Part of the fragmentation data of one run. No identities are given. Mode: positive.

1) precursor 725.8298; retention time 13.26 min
#m/z, height
313.199, 0.071
380.246, 0.079
438.285, 0.074
467.306, 0.082
468.309, 0.066
496.329, 0.053
496.822, 0.098
685.432, 0.098
686.439, 0.067
725.829, 1.000

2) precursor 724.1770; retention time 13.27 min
#m/z, height
380.250, 0.845
409.268, 0.832
467.818, 0.695
495.825, 0.482
496.329, 0.593
505.328, 0.553
563.384, 0.566
679.467, 0.522
685.433, 1.000
686.453, 0.478

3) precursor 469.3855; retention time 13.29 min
#m/z, height
140.068, 0.223
141.025, 0.116
157.024, 0.135
161.022, 0.143
187.966, 0.130
192.989, 0.132
341.177, 0.177
376.262, 0.118
402.049, 0.121
469.384, 1.000

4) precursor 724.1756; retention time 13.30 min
#m/z, height
351.226, 0.610
380.243, 0.615
389.255, 0.606
409.266, 0.692
438.287, 0.659
447.292, 1.000
467.310, 0.947
467.808, 0.841
525.351, 0.688
685.427, 0.899

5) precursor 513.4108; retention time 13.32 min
#m/z, height
81.072, 0.072
255.057, 0.064
256.266, 0.100
257.269, 0.071
283.263, 0.071
284.263, 0.087
327.227, 0.096
343.228, 0.093
443.148, 0.071
513.411, 1.000

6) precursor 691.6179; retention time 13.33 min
#m/z, height
90.975, 0.150
319.234, 0.150
321.251, 0.146
328.225, 0.152
331.130, 0.127
343.222, 0.174
366.205, 0.139
455.175, 0.127
689.512, 0.178
691.621, 1.000

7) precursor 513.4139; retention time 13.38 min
#m/z, height
176.074, 0.083
227.104, 0.083
256.264, 0.246
283.262, 0.416
328.223, 0.125
343.217, 0.104
344.223, 0.114
483.274, 0.086
511.250, 0.083
513.411, 1.000

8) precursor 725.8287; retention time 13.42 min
#m/z, height
186.124, 0.036
351.723, 0.038
389.253, 0.054
409.265, 0.042
438.287, 0.035
447.291, 0.059
467.804, 0.034
505.334, 0.058
685.429, 0.078
725.830, 1.000

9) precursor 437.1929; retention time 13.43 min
#m/z, height
102.127, 0.184
131.002, 0.159
155.006, 0.154
163.150, 0.175
165.042, 0.156
241.070, 0.154
279.156, 0.143
327.230, 0.288
435.320, 0.220
437.193, 1.000

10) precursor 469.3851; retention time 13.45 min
#m/z, height
167.009, 0.057
199.025, 0.067
203.041, 0.060
255.054, 0.078
273.930, 0.060
285.243, 0.057
301.203, 0.062
339.176, 0.069
466.538, 0.158
469.385, 1.000

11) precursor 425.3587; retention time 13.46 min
#m/z, height
145.019, 0.116
157.039, 0.125
167.038, 0.200
174.986, 0.119
185.014, 0.163
187.021, 0.119
191.004, 0.165
203.024, 0.122
422.350, 0.118
425.360, 1.000

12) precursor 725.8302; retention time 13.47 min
#m/z, height
389.250, 0.032
409.266, 0.070
438.284, 0.048
447.288, 0.033
467.806, 0.039
496.327, 0.039
525.341, 0.053
525.851, 0.036
554.377, 0.051
725.829, 1.000

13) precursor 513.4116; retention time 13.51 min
#m/z, height
95.087, 0.071
228.232, 0.066
253.061, 0.061
256.267, 0.088
257.266, 0.128
271.940, 0.065
283.262, 0.120
284.264, 0.085
443.156, 0.066
513.411, 1.000

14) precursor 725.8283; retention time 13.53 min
#m/z, height
117.091, 0.038
389.252, 0.039
409.264, 0.030
409.769, 0.035
438.286, 0.058
447.291, 0.040
467.306, 0.046
496.326, 0.042
685.440, 0.039
725.829, 1.000

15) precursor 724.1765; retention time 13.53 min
#m/z, height
380.248, 0.682
409.265, 0.404
409.768, 0.386
438.285, 1.000
467.304, 0.394
496.330, 0.396
496.832, 0.436
505.330, 0.396
679.453, 0.450
685.437, 0.524

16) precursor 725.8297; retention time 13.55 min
#m/z, height
389.256, 0.041
438.286, 0.041
447.297, 0.027
467.305, 0.031
563.375, 0.028
583.399, 0.026
621.415, 0.037
685.432, 0.041
686.439, 0.033
725.831, 1.000

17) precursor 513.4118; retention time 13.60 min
#m/z, height
256.263, 0.277
274.210, 0.107
283.262, 0.195
327.230, 0.107
328.012, 0.112
343.226, 0.188
399.132, 0.132
469.264, 0.107
511.354, 0.133
513.413, 1.000

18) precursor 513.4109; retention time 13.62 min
#m/z, height
180.180, 0.107
228.233, 0.104
256.261, 0.120
265.129, 0.103
276.314, 0.101
283.261, 0.320
284.267, 0.109
343.217, 0.123
495.233, 0.100
513.411, 1.000

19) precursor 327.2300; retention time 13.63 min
#m/z, height
115.966, 0.096
156.978, 0.098
158.967, 0.093
192.876, 0.164
210.882, 0.094
215.888, 0.098
230.864, 0.093
234.904, 0.094
325.212, 0.256
327.228, 1.000

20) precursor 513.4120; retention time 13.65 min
#m/z, height
83.089, 0.067
157.064, 0.064
174.020, 0.061
256.264, 0.145
257.265, 0.058
283.261, 0.148
343.214, 0.059
345.200, 0.073
358.177, 0.066
513.413, 1.000

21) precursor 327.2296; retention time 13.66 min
#m/z, height
115.964, 0.131
194.870, 0.070
210.885, 0.080
212.880, 0.089
215.891, 0.213
217.883, 0.146
220.873, 0.115
261.893, 0.128
325.217, 0.126
327.229, 1.000

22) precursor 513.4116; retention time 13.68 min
#m/z, height
244.823, 0.097
256.264, 0.157
283.261, 0.117
305.151, 0.095
343.224, 0.181
343.255, 0.105
344.228, 0.095
345.232, 0.103
428.154, 0.113
513.413, 1.000

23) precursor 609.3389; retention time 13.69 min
#m/z, height
158.020, 0.104
190.108, 0.105
327.229, 0.215
373.200, 0.101
427.138, 0.105
438.202, 0.127
473.149, 0.113
546.354, 0.113
607.389, 0.102
609.339, 1.000

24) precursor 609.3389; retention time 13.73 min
#m/z, height
146.910, 0.092
301.219, 0.091
303.192, 0.093
303.230, 0.096
305.234, 0.096
326.207, 0.098
327.236, 0.120
607.324, 0.120
607.464, 0.091
609.338, 1.000

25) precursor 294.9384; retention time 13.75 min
#m/z, height
115.964, 0.782
117.961, 1.000
119.955, 0.209
126.973, 0.120
133.978, 0.201
158.967, 0.125
187.963, 0.206
195.082, 0.128
211.946, 0.226
231.952, 0.143

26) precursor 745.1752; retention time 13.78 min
#m/z, height
97.069, 0.216
204.977, 0.200
283.152, 0.244
327.228, 0.274
447.306, 0.192
584.399, 0.216
679.458, 0.269
725.493, 0.269
726.147, 0.414
745.173, 1.000

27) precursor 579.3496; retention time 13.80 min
#m/z, height
123.068, 0.134
301.141, 0.155
301.205, 0.136
327.230, 0.376
350.708, 0.169
369.159, 0.172
373.229, 0.132
375.233, 0.136
406.336, 0.142
579.348, 1.000

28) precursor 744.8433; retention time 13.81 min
#m/z, height
117.096, 0.095
206.154, 0.093
380.240, 0.093
417.226, 0.095
447.295, 0.090
495.822, 0.095
496.329, 0.137
505.331, 0.107
679.453, 0.099
744.842, 1.000

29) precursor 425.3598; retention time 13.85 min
#m/z, height
141.017, 0.141
158.964, 0.102
170.994, 0.199
186.978, 0.092
259.085, 0.150
270.114, 0.103
283.199, 0.104
337.165, 0.133
339.241, 0.099
425.360, 1.000

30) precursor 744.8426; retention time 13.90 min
#m/z, height
81.070, 0.087
215.152, 0.092
331.216, 0.169
417.228, 0.086
468.303, 0.091
496.330, 0.101
505.338, 0.145
612.412, 0.119
642.453, 0.093
744.843, 1.000

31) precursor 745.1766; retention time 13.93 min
#m/z, height
380.245, 0.086
438.293, 0.083
447.289, 0.108
467.304, 0.101
524.335, 0.071
525.359, 0.074
554.367, 0.092
679.447, 0.068
737.490, 0.070
745.174, 1.000

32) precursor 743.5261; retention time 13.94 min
#m/z, height
389.249, 0.659
409.266, 0.614
409.767, 0.624
437.780, 0.529
438.286, 1.000
467.306, 0.650
467.799, 0.798
496.829, 0.565
525.850, 0.529
679.460, 0.664

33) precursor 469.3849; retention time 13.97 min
#m/z, height
123.116, 0.078
140.067, 0.066
184.888, 0.076
195.072, 0.067
217.045, 0.070
301.208, 0.074
357.233, 0.073
466.531, 0.071
467.534, 0.096
469.385, 1.000

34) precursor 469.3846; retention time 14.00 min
#m/z, height
121.069, 0.086
162.012, 0.103
184.897, 0.092
215.259, 0.114
218.074, 0.094
218.115, 0.102
349.172, 0.087
375.259, 0.086
466.540, 0.125
469.386, 1.000

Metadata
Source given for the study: environmental samples
Mass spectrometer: maXis
Preparation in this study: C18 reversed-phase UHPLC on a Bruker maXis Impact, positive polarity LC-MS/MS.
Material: bacterial isolate
Setting: cave
Study: Cave Bacteria Metabolic Profiling
